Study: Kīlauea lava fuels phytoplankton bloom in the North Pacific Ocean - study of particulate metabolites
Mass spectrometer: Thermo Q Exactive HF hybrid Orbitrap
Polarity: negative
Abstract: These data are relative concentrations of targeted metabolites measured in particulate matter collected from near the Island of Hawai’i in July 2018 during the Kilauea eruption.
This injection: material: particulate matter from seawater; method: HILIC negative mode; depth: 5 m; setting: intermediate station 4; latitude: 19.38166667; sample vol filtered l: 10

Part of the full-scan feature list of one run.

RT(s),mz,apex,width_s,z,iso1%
343,60.9739,1.0e5,18,-,-
343,170.0816,8.5e4,19,-,-
343,203.8686,7.2e4,8,-,-
343,128.0343,6.5e4,22,-,-
344,279.0392,1.7e5,19,-,-
344,164.0346,1.4e5,36,-,-
344,210.9315,1.1e5,55,-,-
345,195.9054,1.8e5,72,-,-
345,238.1087,8.6e4,4,-,-
346,60.9741,1.0e5,15,-,-
346,338.9100,9.5e4,39,-,-
346,281.2487,7.4e4,19,-,-
347,61.0037,1.1e5,21,-,-
348,243.0622,1.2e5,25,-,-
348,117.0909,6.6e4,9,-,-
349,60.8694,3.6e5,11,-,-
349,310.9024,1.8e5,61,-,-
349,61.0093,1.1e5,44,-,-
350,61.0096,1.2e5,24,-,-
350,286.9123,1.1e5,56,-,-
350,117.0546,5.6e4,10,-,-
351,82.9529,1.1e5,40,-,-
351,261.1094,1.0e5,38,-,-
351,251.0786,1.0e5,33,-,-
351,206.1629,5.7e4,20,-,-
351,148.1124,5.2e4,7,-,-
352,106.0399,3.4e5,9,-,-
353,78.9657,1.8e5,185,-,-
354,366.0356,1.2e5,58,-,-
354,60.9796,9.4e4,5,-,-
354,313.9313,9.0e4,27,-,-
354,112.9982,4.3e4,8,-,-
355,156.9433,1.7e5,6,-,-
355,428.8372,9.9e4,62,-,-
355,212.9373,6.8e4,22,-,-
356,233.9241,8.2e4,22,-,-
357,74.9926,2.3e5,64,-,-
357,227.7272,1.3e5,54,-,-
357,137.0266,1.0e5,52,-,-
358,272.8836,1.4e5,76,-,-
359,164.0710,2.1e5,26,-,-
359,206.0464,8.3e4,19,-,-
359,192.9110,6.0e4,7,-,-
360,205.8669,5.8e4,6,-,-
361,60.9741,1.1e5,17,-,-
361,172.1213,1.0e5,17,-,-
361,149.0760,6.2e4,12,-,-
361,239.1130,6.0e4,16,-,-
363,292.8918,2.2e5,70,-,-
365,156.0658,7.5e4,12,-,-
366,152.0345,7.3e4,9,-,-
367,311.1691,1.1e5,66,-,-
367,63.9995,8.4e4,18,-,-
369,60.8694,3.6e5,10,-,-
369,61.0090,1.2e5,17,-,-
369,61.0038,1.0e5,10,-,-
369,60.9747,8.7e4,6,-,-
369,60.9782,7.9e4,9,-,-
370,61.1146,3.5e5,18,-,-
371,346.9237,2.2e5,30,-,-
371,97.9985,7.6e4,11,-,-
371,206.0464,6.6e4,7,-,-
372,426.8391,1.0e5,50,-,-
373,129.0911,5.5e4,12,-,-
374,281.2489,7.2e4,12,-,-
376,227.7253,1.1e5,16,-,-
377,238.1279,2.3e5,101,-,-
377,136.9358,9.5e4,20,-,-
377,238.1086,8.7e4,34,-,-
381,260.1291,6.0e4,7,-,-
382,60.8694,3.2e5,7,-,-
382,61.0170,1.9e5,5,-,-
382,325.1844,8.9e4,9,-,-
383,61.0091,1.1e5,18,-,-
383,60.9668,1.1e5,12,-,-
383,60.9739,9.1e4,21,-,-
383,137.0266,8.0e4,58,-,-
383,140.0708,7.9e4,14,-,-
383,233.9241,7.0e4,9,-,-
383,196.9029,6.3e4,19,-,-
384,152.0345,8.5e4,53,-,-
386,268.9462,3.5e5,31,-,-
386,76.9902,7.0e4,5,-,-
387,214.0797,2.9e5,36,-,-
387,99.9246,9.5e4,82,-,-
388,306.0690,1.7e5,28,-,-
388,227.7241,1.0e5,7,-,-
388,137.9396,9.4e4,91,-,-
389,338.9101,8.7e4,6,-,-
389,348.8697,8.2e4,9,-,-
390,135.0303,3.0e5,22,-,-
390,87.0075,5.5e4,18,-,-
393,105.9349,8.0e4,9,-,-
394,140.9853,2.4e5,6,-,-
394,60.9668,1.4e5,21,-,-
394,75.9933,7.2e4,7,-,-
395,313.9312,1.1e5,24,-,-
395,129.0911,7.7e4,44,-,-
395,239.1130,7.4e4,25,-,-
396,101.0232,9.6e4,59,-,-
396,226.1084,8.8e4,48,-,-
396,61.0093,8.2e4,14,-,-
396,211.2816,7.6e4,7,-,-
397,238.1086,8.3e4,17,-,-
397,222.9696,6.1e4,10,-,-
397,212.8725,5.7e4,7,-,-
397,156.9957,5.0e4,15,-,-
397,156.0658,5.7e4,6,-,-
397,343.0637,5.4e4,7,-,-
398,426.8390,8.7e4,9,-,-
399,226.0831,1.1e5,12,-,-
400,170.0816,7.1e4,14,-,-
400,206.1629,6.4e4,22,-,-
400,112.9981,4.5e4,7,-,-
402,61.0367,7.2e4,6,-,-
403,107.0352,2.9e5,9,-,-
403,83.0239,2.7e5,10,-,-
404,60.8694,3.4e5,9,-,-
404,71.0126,7.5e4,5,-,-
406,109.0396,2.0e5,9,-,-
406,91.0290,1.4e5,6,-,-
406,261.1092,1.2e5,19,-,-
406,61.0168,1.1e5,10,-,-
407,244.1304,5.4e4,9,-,-
408,60.9786,1.0e5,16,-,-
408,212.9374,1.2e5,70,-,-
408,226.1083,6.8e4,9,-,-
408,156.0658,6.2e4,9,-,-
409,222.9697,6.2e4,10,-,-
409,243.0180,6.1e4,10,-,-
411,61.0031,1.6e5,8,-,-
411,211.2815,6.3e4,7,-,-
412,227.7285,1.3e5,14,-,-
412,325.1849,6.3e4,5,-,-
412,117.0182,5.9e4,14,-,-
413,136.9358,7.4e4,24,-,-
413,102.9875,5.7e4,6,-,-
414,98.0236,8.7e4,12,-,-
414,212.8724,6.8e4,8,-,-
414,284.1334,6.5e4,17,-,-
415,60.9740,1.6e5,18,-,-
415,426.8389,7.5e4,20,-,-
417,169.0169,1.2e5,27,-,-
418,61.0270,1.9e5,34,-,-
418,61.0095,1.2e5,30,-,-
419,283.1302,3.6e5,25,-,-
419,256.0861,1.7e5,55,-,-
420,152.0014,3.1e5,30,-,-
420,61.0167,1.4e5,21,-,-
420,473.2831,8.0e4,5,-,-
420,156.0657,7.3e4,28,-,-
422,428.8373,9.8e4,37,-,-
422,199.1698,8.7e4,21,-,-
423,60.8694,3.5e5,6,-,-
423,60.9667,1.3e5,21,-,-
423,120.0444,6.4e4,7,-,-
424,164.0346,1.9e5,13,-,-
424,117.0910,7.4e4,11,-,-
425,238.1086,7.9e4,13,-,-
426,210.9314,1.2e5,18,-,-
426,338.9098,9.3e4,31,-,-
427,60.8694,3.2e5,4,-,-
427,292.8917,2.2e5,18,-,-
427,310.9023,1.6e5,17,-,-
427,229.1443,1.5e5,11,-,-
427,98.0236,6.6e4,22,-,-
428,117.0546,8.4e4,23,-,-
428,212.8725,5.7e4,9,-,-
428,239.1129,5.6e4,13,-,-
428,325.1846,5.6e4,9,-,-
428,102.9875,5.4e4,11,-,-
429,226.1084,5.6e4,5,-,-
430,173.9568,3.5e5,34,-,-
430,152.0345,7.4e4,23,-,-
430,208.9341,3.1e5,21,-,-
430,155.9461,2.6e5,64,-,-
430,60.9798,1.3e5,21,-,-
430,286.9124,8.2e4,16,-,-
431,174.9541,2.6e5,30,-,-
431,60.9738,8.0e4,13,-,-
431,313.9315,7.4e4,17,-,-
431,140.9646,6.3e4,18,-,-
432,117.9276,1.8e5,26,-,-
432,192.9108,8.3e4,28,-,-
433,295.1190,9.5e4,11,-,-
434,136.9358,1.1e5,25,-,-
434,119.0339,7.5e4,17,-,-
435,215.1285,2.7e5,10,-,-
435,61.0270,1.7e5,16,-,-
435,428.8372,7.3e4,21,-,-
436,61.0096,1.0e5,11,-,-
436,95.9750,6.8e4,24,-,-
437,161.0447,1.6e5,9,-,-
437,60.9571,1.3e5,11,-,-
437,140.0707,1.2e5,45,-,-
437,180.0522,1.0e5,15,-,-
437,343.0637,7.4e4,39,-,-
437,195.0817,6.9e4,11,-,-
437,242.1035,6.8e4,13,-,-
438,159.0767,8.5e4,8,-,-
439,215.0921,1.7e5,12,-,-
439,147.0291,7.3e4,11,-,-
439,325.1847,6.2e4,6,-,-
440,60.8694,2.7e5,4,-,-
440,170.0816,6.4e4,15,-,-
440,131.0834,2.5e5,19,-,-
440,184.0068,1.2e5,8,-,-
440,238.1086,8.8e4,7,-,-
440,135.0291,7.4e4,34,-,-
440,117.0910,5.6e4,6,-,-
442,117.0183,5.4e4,8,-,-
443,101.0232,6.7e4,17,-,-
444,178.0715,2.3e5,17,-,-
445,122.9747,1.4e5,46,-,-
445,336.0797,1.3e5,16,-,-
446,227.7279,1.4e5,9,-,-
446,426.8390,8.3e4,19,-,-
447,95.9830,2.7e5,34,-,-
447,125.9897,1.9e5,9,-,-
447,84.0079,1.1e5,27,-,-
449,107.0352,2.7e5,5,-,-
450,61.0087,1.5e5,47,-,-
450,148.0427,7.5e4,5,-,-
450,103.0389,2.3e5,41,-,-
450,77.9684,2.2e5,138,-,-
452,302.0009,1.8e5,9,-,-
452,107.9331,8.0e4,7,-,-
452,151.0617,2.8e5,25,-,-
452,109.0284,1.2e5,15,-,-
453,61.0169,2.3e5,11,-,-
453,211.2817,7.8e4,33,-,-
454,116.9334,2.9e5,69,-,-
454,60.9669,1.5e5,11,-,-
454,227.7235,1.2e5,18,-,-
454,325.0280,7.0e4,7,-,-
455,60.9741,1.5e5,26,-,-
456,60.9565,2.0e5,23,-,-
456,125.8990,1.5e5,31,-,-
456,111.0189,1.3e5,18,-,-
456,199.1697,9.5e4,31,-,-
456,171.1383,9.5e4,11,-,-
457,266.0898,1.1e5,9,-,-
457,338.9097,1.0e5,13,-,-
457,140.9646,7.5e4,11,-,-
459,184.0068,1.0e5,10,-,-
460,115.0753,2.8e5,39,-,-
460,61.0024,2.8e5,18,-,-
460,228.0699,1.1e5,41,-,-
460,227.2014,8.4e4,16,-,-
461,61.0269,2.3e5,22,-,-
461,144.0293,1.8e5,9,-,-
461,126.0186,1.0e5,12,-,-
461,272.8837,7.3e4,10,-,-
462,109.0049,2.6e5,11,-,-
463,112.9981,9.6e4,6,-,-
463,155.0011,1.1e5,28,-,-
464,426.8388,1.0e5,20,-,-
465,134.9596,3.0e5,31,-,-
465,298.9568,3.0e5,31,-,-
465,376.9343,2.4e5,25,-,-
465,125.8990,1.7e5,24,-,-
465,117.9276,1.6e5,48,-,-
466,107.0352,2.5e5,5,-,-
466,60.9566,2.2e5,20,-,-
466,109.0396,1.6e5,8,-,-
466,60.9666,1.5e5,17,-,-
467,135.0303,7.5e4,10,-,-
468,242.1035,8.2e4,12,-,-
469,267.0738,2.6e5,20,-,-
469,61.0169,2.1e5,15,-,-
469,105.9348,1.7e5,60,-,-
469,184.0069,9.4e4,24,-,-
469,133.9841,6.2e4,11,-,-
470,137.0266,1.3e5,9,-,-
471,152.0344,1.0e5,21,-,-
471,84.0079,9.9e4,9,-,-
471,265.1481,8.4e4,30,-,-
472,214.0806,2.7e5,38,-,-
472,348.8697,1.8e5,48,-,-
472,171.0663,1.0e5,9,-,-
473,203.0823,1.7e5,18,-,-
473,135.9441,1.6e5,33,-,-
473,61.0095,1.4e5,24,-,-
473,60.9737,1.2e5,19,-,-
473,129.0910,6.4e4,12,-,-
474,127.8963,9.1e4,8,-,-
475,227.2012,6.8e4,8,-,-
475,107.9330,6.7e4,16,-,-
476,171.1383,1.1e5,49,-,-
477,136.0394,1.4e5,11,-,-
477,161.0448,1.1e5,15,-,-
477,150.9372,6.8e4,24,-,-
477,346.8721,2.0e5,78,-,-
478,134.9596,2.9e5,29,-,-
478,272.8835,9.1e4,27,-,-
478,428.8371,9.0e4,23,-,-
479,146.0449,2.0e5,16,-,-
479,212.9374,1.1e5,49,-,-
479,210.9314,1.1e5,28,-,-
479,206.1011,9.6e4,15,-,-
479,165.0185,6.0e4,8,-,-
480,60.9793,8.8e4,7,-,-
480,87.0076,5.9e4,16,-,-
481,167.0533,5.7e4,9,-,-
482,91.0290,3.0e5,8,-,-
482,132.0557,2.9e5,5,-,-
482,102.0549,1.4e5,21,-,-
482,137.9396,7.9e4,28,-,-
482,95.9750,6.8e4,18,-,-
483,235.1213,7.0e4,10,-,-
484,173.9568,3.2e5,34,-,-
484,136.9358,9.3e4,13,-,-
484,242.1035,7.5e4,20,-,-
485,148.9609,1.6e5,24,-,-
485,228.0698,1.1e5,20,-,-
485,152.9703,7.8e4,13,-,-
485,117.0909,6.4e4,13,-,-
486,310.9024,1.1e5,39,-,-
486,160.0607,9.6e4,17,-,-
487,192.9109,7.8e4,8,-,-
488,208.9342,2.4e5,18,-,-
488,60.9567,2.2e5,31,-,-
488,195.9054,1.6e5,42,-,-
488,140.0707,1.2e5,11,-,-
488,61.0096,1.1e5,21,-,-
488,115.0390,8.2e4,16,-,-
489,345.1306,1.8e5,15,-,-
489,60.9668,9.9e4,10,-,-
489,192.9507,7.1e4,5,-,-
489,133.9841,6.3e4,11,-,-
489,473.2831,6.1e4,9,-,-
490,232.9246,3.2e5,41,-,-
490,292.8917,1.6e5,39,-,-
490,190.9743,9.4e4,7,-,-
490,116.9489,7.6e4,9,-,-
490,136.9569,7.3e4,15,-,-
490,215.0919,7.2e4,13,-,-
490,234.9215,5.8e4,7,-,-
490,123.9010,3.5e5,6,-,-
490,174.9541,2.4e5,21,-,-
490,155.9461,2.2e5,20,-,-
490,140.9646,7.9e4,19,-,-
490,127.8963,5.2e4,8,-,-
492,235.9536,1.2e5,36,-,-
492,293.1763,1.2e5,19,-,-
492,61.9980,9.2e4,7,-,-
492,227.2012,8.3e4,17,-,-
492,242.0784,2.9e5,12,-,-
492,328.9062,7.8e4,9,-,-
493,134.9808,8.7e4,29,-,-
493,180.0521,6.2e4,6,-,-
494,132.9833,2.4e5,44,-,-
494,295.1189,5.7e4,7,-,-
496,268.0713,1.8e5,36,-,-
496,108.9953,7.1e4,5,-,-
497,61.0359,1.4e5,22,-,-
498,562.8744,2.7e5,5,-,-
498,82.9529,1.7e5,8,-,-
498,211.2815,6.7e4,5,-,-
499,167.0534,6.0e4,10,-,-
500,215.1286,1.4e5,8,-,-
500,190.0215,1.2e5,13,-,-
500,71.0126,6.5e4,7,-,-
502,101.0233,2.2e5,17,-,-
502,98.0236,9.1e4,8,-,-
502,268.7398,7.9e4,5,-,-
503,258.7825,1.3e5,9,-,-
503,61.0093,1.1e5,17,-,-
503,201.1126,8.4e4,14,-,-
504,256.7845,9.0e4,5,-,-
504,228.0699,7.5e4,16,-,-
506,229.9681,2.7e5,7,-,-
506,283.1303,2.5e5,16,-,-
506,61.0043,8.7e4,13,-,-
507,231.9661,3.0e5,9,-,-
507,255.8817,2.1e5,54,-,-
507,151.0446,1.7e5,12,-,-
507,205.9003,6.7e4,7,-,-
508,214.0807,3.0e5,38,-,-
508,306.6784,1.5e5,31,-,-
508,106.9798,8.4e4,9,-,-
509,221.8956,2.9e5,13,-,-
509,171.8470,2.5e5,53,-,-
509,61.0168,1.5e5,8,-,-
509,519.6920,9.9e4,7,-,-
509,202.8203,9.3e4,9,-,-
509,415.7863,8.0e4,7,-,-
509,115.0390,7.2e4,18,-,-
510,227.7239,1.6e5,19,-,-
510,219.8977,1.5e5,42,-,-
510,60.9668,1.3e5,6,-,-
510,60.9741,1.1e5,35,-,-
510,517.6949,1.1e5,6,-,-
511,223.8936,1.5e5,16,-,-
511,356.8584,1.1e5,6,-,-
512,253.8837,2.1e5,47,-,-
513,384.6432,8.7e4,9,-,-
514,358.8561,1.3e5,21,-,-
514,304.6805,2.2e5,35,-,-
514,80.7284,1.2e5,15,-,-
